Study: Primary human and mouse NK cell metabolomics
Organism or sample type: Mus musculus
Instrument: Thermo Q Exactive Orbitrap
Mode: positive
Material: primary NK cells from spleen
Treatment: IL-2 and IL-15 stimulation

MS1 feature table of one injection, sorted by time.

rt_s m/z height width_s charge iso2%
1025 179.118 2.6e3 50 - -
1025 236.149 2.6e3 16 - -
1025 139.050 2.5e3 48 - -
1027 138.919 5.2e3 28 - -
1027 283.154 3.1e3 73 - -
1027 288.217 2.5e3 19 - -
1027 159.157 2.4e3 50 - -
1027 135.117 2.2e3 16 - -
1027 298.813 2.1e3 16 - -
1030 206.139 3.3e3 206 - -
1030 277.154 3.2e3 85 - -
1030 272.033 2.9e3 17 - -
1030 80.050 2.7e3 42 - -
1030 163.087 2.5e3 26 - -
1030 242.175 2.2e3 19 - -
1030 271.227 2.2e3 29 - -
1032 152.047 3.8e3 635 - -
1032 378.212 2.3e3 12 - -
1034 113.108 2.0e4 340 - -
1034 154.990 3.1e3 52 - -
1034 262.143 2.8e3 15 - -
1034 161.096 2.6e3 57 - -
1034 464.373 2.3e3 52 - -
1034 145.086 2.0e3 18 - -
1037 204.159 3.1e3 14 - -
1037 192.123 2.8e3 47 - -
1037 169.159 2.5e3 19 - -
1037 248.185 2.4e3 24 - -
1040 167.143 3.2e3 156 - -
1040 177.149 2.7e3 36 - -
1040 251.164 2.2e3 15 - -
1041 212.086 1.5e4 307 - -
1041 226.107 3.2e3 109 - -
1041 300.180 2.8e3 26 - -
1044 326.196 2.8e3 24 - -
1044 132.066 2.4e3 22 - -
1044 231.159 2.4e3 28 - -
1046 176.092 2.3e3 38 - -
1049 122.006 5.1e3 153 - -
1049 280.175 3.6e3 45 - -
1049 272.258 3.4e3 114 - -
1049 138.071 3.1e3 28 - -
1049 95.086 3.1e3 66 - -
1051 151.148 3.8e3 224 - -
1051 203.128 2.9e3 50 - -
1051 131.118 2.9e3 71 - -
1051 163.029 2.3e3 14 - -
1051 109.076 2.2e3 31 - -
1051 241.180 2.1e3 12 - -
1051 153.102 2.1e3 12 - -
1054 182.118 4.9e3 188 - -
1054 163.075 3.9e3 119 - -
1054 244.190 3.0e3 52 - -
1054 133.101 2.6e3 47 - -
1054 139.050 2.5e3 24 - -
1054 227.175 2.5e3 33 - -
1054 110.060 2.4e3 14 - -
1054 209.129 2.4e3 31 - -
1054 225.123 2.4e3 22 - -
1056 229.107 3.8e3 120 - -
1056 236.164 3.8e3 143 - -
1056 109.102 3.4e3 45 - -
1056 201.148 2.8e3 85 - -
1056 186.944 2.5e3 29 - -
1056 115.087 2.1e3 14 - -
1056 286.201 2.1e3 31 - -
1056 183.098 2.0e3 22 - -
1058 251.128 3.1e3 45 - -
1058 147.102 3.0e3 28 - -
1058 149.060 3.0e3 78 - -
1058 344.227 2.7e3 43 - -
1058 342.217 2.6e3 31 - -
1058 129.066 2.5e3 59 - -
1058 170.081 2.5e3 12 - -
1058 161.092 2.4e3 14 - -
1058 284.185 2.1e3 19 - -
1061 365.207 4.0e3 179 - -
1061 302.159 2.9e3 17 - -
1061 264.144 2.8e3 12 - -
1061 284.149 2.8e3 62 - -
1061 167.143 2.7e3 12 - -
1061 88.040 2.4e3 26 - -
1061 211.144 2.1e3 10 - -
1063 320.206 5.8e3 222 - -
1063 255.195 4.3e3 35 - -
1063 209.154 3.4e3 159 - -
1063 197.128 3.1e3 97 - -
1063 130.967 2.9e3 83 - -
1063 234.170 2.7e3 71 - -
1063 103.123 2.5e3 45 - -
1063 243.159 2.4e3 31 - -
1066 128.954 1.5e4 83 - -
1066 254.138 4.5e3 280 - -
1066 256.059 4.1e3 98 - -
1066 132.066 3.5e3 26 - -
1066 346.222 3.3e3 92 - -
1066 248.185 3.0e3 105 - -
1066 262.143 2.8e3 21 - -
1068 235.080 4.4e3 88 - -
1068 429.278 3.7e3 48 - -
1068 359.205 3.2e3 64 - -
1068 213.185 2.3e3 33 - -
1068 328.201 2.2e3 28 - -
1068 155.126 2.0e3 12 - -
1070 86.061 3.4e3 83 - -
1073 123.117 4.1e3 220 - -
1073 225.112 3.0e3 59 - -
1073 140.118 2.1e3 16 - -
1075 204.159 3.0e3 31 - -
1075 384.220 2.8e3 78 - -
1075 326.196 2.2e3 14 - -
1077 134.096 3.7e3 209 - -
1077 124.044 3.2e3 19 - -
1077 170.081 2.8e3 40 - -
1077 174.149 2.8e3 64 - -
1077 269.138 2.5e3 57 - -
1077 131.082 2.2e3 26 - -
1079 304.211 4.0e3 140 - -
1079 121.101 3.8e3 196 - -
1079 151.075 3.2e3 35 - -
1079 135.117 2.7e3 52 - -
1079 538.162 2.4e3 40 - -
1079 223.169 2.1e3 28 - -
1082 301.164 4.4e3 246 - -
1082 229.155 3.0e3 78 - -
1082 206.139 2.7e3 26 - -
1082 138.055 2.3e3 38 - -
1084 192.123 3.2e3 31 - -
1084 238.143 3.1e3 71 - -
1084 145.097 2.2e3 38 - -
1086 82.014 3.8e3 54 - -
1086 125.060 3.2e3 196 - -
1086 135.080 3.0e3 26 - -
1086 179.990 2.8e3 26 - -
1086 131.118 2.6e3 52 - -
1086 225.184 2.6e3 83 - -
1089 316.211 3.7e3 138 - -
1089 287.221 3.6e3 165 - -
1089 213.131 3.1e3 50 - -
1089 228.196 2.7e3 15 - -
1089 161.096 2.7e3 16 - -
1089 137.132 2.5e3 14 - -
1089 240.123 2.3e3 9 - -
1091 238.180 3.7e3 284 - -
1091 155.082 2.3e3 28 - -
1094 187.133 4.2e3 57 - -
1094 249.123 3.4e3 95 - -
1094 149.096 3.0e3 99 - -
1094 288.216 2.6e3 28 - -
1094 362.217 2.5e3 69 - -
1096 177.149 2.9e3 24 - -
1096 264.144 1.8e3 15 - -
1099 170.089 2.8e3 76 - -
1099 212.112 2.8e3 31 - -
1099 271.226 2.1e3 36 - -
1101 210.149 3.6e3 14 - -
1101 331.174 3.4e3 52 - -
1101 127.112 3.3e3 116 - -
1101 348.238 3.1e3 121 - -
1101 251.127 3.1e3 26 - -
1101 353.207 2.8e3 17 - -
1101 283.154 2.5e3 41 - -
1103 218.175 2.5e3 14 - -
1105 110.060 3.6e3 172 - -
1105 193.143 3.3e3 69 - -
1105 405.199 3.1e3 73 - -
1105 240.159 2.8e3 93 - -
1108 227.175 2.4e3 38 - -
1110 259.148 2.4e3 36 - -
1113 286.165 3.2e3 121 - -
1113 288.144 3.0e3 107 - -
1113 176.092 3.0e3 19 - -
1113 225.123 2.9e3 16 - -
1113 267.159 2.9e3 59 - -
1113 186.944 2.5e3 19 - -
1113 190.090 2.5e3 21 - -
1113 145.097 2.2e3 22 - -
1115 97.065 5.4e3 373 - -
1115 256.175 3.7e3 494 - -
1115 255.195 3.4e3 120 - -
1115 258.206 3.0e3 148 - -
1115 234.170 2.3e3 26 - -
1115 216.048 2.3e3 19 - -
1115 292.211 2.0e3 14 - -
1117 123.092 3.8e3 68 - -
1117 229.107 3.2e3 55 - -
1117 109.076 2.9e3 31 - -
1117 284.149 2.6e3 28 - -
1120 236.073 4.1e3 191 - -
1120 223.144 3.7e3 397 - -
1120 197.128 3.6e3 70 - -
1120 243.159 3.5e3 14 - -
1120 149.060 3.1e3 48 - -
1120 308.170 2.7e3 19 - -
1120 283.165 2.7e3 26 - -
1122 153.127 4.1e3 198 - -
1122 211.144 2.9e3 76 - -
1122 221.074 2.7e3 70 - -
1122 163.112 2.7e3 64 - -
1122 129.066 2.5e3 22 - -
1122 277.154 2.4e3 29 - -
1125 285.169 4.9e3 331 - -
1125 224.185 3.9e3 634 - -
1125 464.373 3.4e3 99 - -
1125 227.164 3.3e3 138 - -
1125 316.175 3.3e3 246 - -
1125 300.180 3.2e3 60 - -
1125 167.143 2.9e3 52 - -
1125 305.251 2.7e3 22 - -
1125 142.098 2.6e3 41 - -
1125 154.990 2.3e3 45 - -
1127 212.112 3.4e3 48 - -
1130 264.180 3.7e3 237 - -
1130 129.102 3.3e3 101 - -
1130 161.096 3.2e3 63 - -
1130 260.222 2.8e3 100 - -
1130 153.102 2.6e3 33 - -
1132 212.085 1.7e4 202 - -
1132 336.147 3.7e3 48 - -
1132 165.127 3.0e3 52 - -
1132 685.202 2.7e3 107 - -
1134 257.164 2.9e3 130 - -
1134 204.160 2.6e3 16 - -
1134 145.086 2.5e3 17 - -
1134 211.108 2.4e3 31 - -
1136 244.118 4.0e3 328 - -
1136 209.117 4.0e3 140 - -
1136 176.092 3.0e3 22 - -
1136 181.939 2.5e3 19 - -
1136 124.044 2.2e3 9 - -
1139 274.165 6.5e3 93 - -
1139 196.097 4.1e3 227 - -
1139 222.965 3.2e3 27 - -
1139 216.048 3.1e3 27 - -
1139 151.075 2.2e3 9 - -
1141 346.222 4.4e3 203 - -
1141 125.060 3.8e3 225 - -
1141 376.232 2.8e3 19 - -
1144 227.175 2.8e3 10 - -
1144 162.045 2.3e3 16 - -
1146 190.144 5.6e3 315 - -
1146 157.097 3.5e3 187 - -
1146 220.154 3.0e3 45 - -
1146 209.154 2.6e3 22 - -
1146 226.180 2.0e3 29 - -
1148 171.186 2.8e3 46 - -
1148 267.159 2.6e3 65 - -
1148 330.191 2.3e3 27 - -
1148 95.086 2.2e3 24 - -
1148 278.196 2.2e3 26 - -
1151 133.101 2.8e3 56 - -
1151 288.217 2.3e3 22 - -
1151 229.179 1.9e3 19 - -
1153 157.134 2.1e3 17 - -
1156 158.165 3.7e3 12 - -
1156 209.129 3.3e3 65 - -
1156 384.220 3.1e3 72 - -
1156 269.138 2.9e3 32 - -
1156 284.149 2.7e3 29 - -
1156 167.143 2.5e3 17 - -
1156 141.114 2.5e3 22 - -
1156 236.113 2.3e3 20 - -
1156 130.967 2.2e3 19 - -
1158 215.147 5.4e3 130 - -
1158 131.107 4.5e3 514 - -
1158 181.939 3.2e3 15 - -
1158 208.133 3.1e3 193 - -
1158 166.123 2.8e3 27 - -
1158 288.144 2.6e3 17 - -
1158 147.102 2.4e3 67 - -
1158 300.216 2.1e3 17 - -
1161 162.112 3.9e3 599 - -
1161 274.201 3.5e3 354 - -
1161 177.149 2.8e3 56 - -
1163 168.044 3.1e3 36 - -
1166 239.149 3.6e3 134 - -
1166 225.112 3.0e3 41 - -
1168 188.176 6.5e3 80 - -
1168 227.175 3.3e3 27 - -
1168 174.149 2.4e3 17 - -
1170 238.180 3.9e3 72 - -
1170 192.123 2.9e3 21 - -
1170 257.164 2.7e3 12 - -
1173 89.080 4.0e3 321 - -
1173 98.097 3.7e3 108 - -
1173 244.190 3.3e3 134 - -
1175 324.216 3.8e3 195 - -
1175 685.202 3.8e3 56 - -
1175 362.217 3.1e3 72 - -
1175 344.206 2.8e3 34 - -
1175 131.118 2.4e3 27 - -
1175 246.206 2.3e3 24 - -
1178 428.275 1.4e4 280 - -
1178 204.123 6.6e3 272 - -
1178 358.201 6.2e3 120 - -
1178 229.107 3.3e3 65 - -
1178 230.248 2.9e3 27 - -
1178 283.154 2.5e3 14 - -
1178 308.170 2.5e3 27 - -
1178 209.158 2.3e3 17 - -
1178 322.222 2.3e3 50 - -
1180 232.154 6.1e3 181 - -
1180 209.117 3.6e3 32 - -
1180 288.144 3.5e3 22 - -
1180 353.207 3.2e3 41 - -
1180 149.096 2.8e3 12 - -
1180 277.154 2.7e3 19 - -
1182 140.126 3.7e3 19 - -
1182 260.222 3.3e3 50 - -
1185 149.060 3.4e3 119 - -
1187 125.096 6.3e3 188 - -
1187 125.107 4.6e3 347 - -
1187 249.123 3.5e3 73 - -
1187 280.175 3.0e3 82 - -
1187 184.097 2.9e3 17 - -
1187 193.143 2.7e3 45 - -
1187 284.149 2.4e3 24 - -
1187 89.108 2.3e3 17 - -
1187 244.133 2.2e3 22 - -
1187 169.159 2.1e3 17 - -
1190 171.065 6.5e3 96 - -
1190 260.185 2.6e3 101 - -
1190 272.258 2.5e3 41 - -
1190 376.232 2.3e3 13 - -
1190 151.075 2.1e3 12 - -
1190 255.122 2.0e3 20 - -
1192 206.139 3.5e3 63 - -
1192 222.149 3.1e3 84 - -
1192 123.092 2.8e3 60 - -
1192 143.049 2.5e3 36 - -
1195 250.143 2.1e3 22 - -
1195 179.118 2.1e3 29 - -
1197 163.075 2.9e3 41 - -
1197 177.127 2.5e3 17 - -
1197 288.217 2.5e3 22 - -
1197 170.081 2.5e3 17 - -
1200 227.164 2.6e3 17 - -
1200 153.102 2.1e3 19 - -
1202 109.102 3.8e3 182 - -
1202 538.163 3.7e3 253 - -
1202 302.159 3.6e3 27 - -
1202 127.112 3.1e3 58 - -
1202 177.149 3.0e3 19 - -
1202 346.982 2.6e3 38 - -
1202 159.102 2.4e3 36 - -
1202 243.159 2.1e3 19 - -
1204 284.196 4.2e3 189 - -
1204 203.128 3.0e3 67 - -
1204 300.201 3.0e3 50 - -
1204 162.076 2.8e3 31 - -
1206 276.217 4.4e3 293 - -
1206 253.143 4.1e3 404 - -
1206 236.149 3.8e3 227 - -
1206 183.098 3.4e3 227 - -
1206 129.066 2.8e3 63 - -
1206 271.143 2.1e3 28 - -
1209 306.191 6.2e3 278 - -
1209 153.074 4.6e3 261 - -
1209 232.118 3.8e3 282 - -
1209 80.050 3.7e3 113 - -
1209 251.128 3.6e3 72 - -
1209 209.154 3.5e3 38 - -
1209 225.112 3.1e3 37 - -
1209 212.116 2.9e3 21 - -
1209 184.097 2.8e3 24 - -
1209 197.128 2.7e3 65 - -
1211 290.196 8.9e3 290 - -
1211 217.154 4.5e3 213 - -
1211 269.174 3.9e3 320 - -
1211 147.102 3.8e3 21 - -
1211 244.202 3.7e3 194 - -
1211 220.154 3.3e3 34 - -
1211 452.321 3.2e3 62 - -
1211 257.164 2.8e3 67 - -
1211 151.075 2.7e3 19 - -
1211 122.007 2.6e3 14 - -
1211 162.045 2.6e3 22 - -
1211 219.983 2.4e3 17 - -
1214 284.149 2.4e3 31 - -
1214 162.058 2.1e3 17 - -
1216 250.128 2.9e3 29 - -
1219 187.096 6.1e3 287 - -
1219 96.024 4.6e3 48 - -
1219 179.990 4.0e3 259 - -
1219 80.021 3.9e3 509 - -
1219 158.165 3.7e3 94 - -
1219 236.164 3.3e3 33 - -
1219 214.107 3.1e3 205 - -
1219 178.086 2.5e3 24 - -
1219 192.123 2.4e3 31 - -
1221 212.112 4.8e3 72 - -
1221 204.159 3.7e3 215 - -
1221 238.180 3.1e3 36 - -
1221 141.113 2.5e3 57 - -
1221 158.096 2.2e3 33 - -
1224 221.017 4.8e3 242 - -
1224 324.216 3.8e3 41 - -
1224 135.117 3.4e3 58 - -
1224 98.097 2.3e3 14 - -
1226 243.159 3.0e3 24 - -
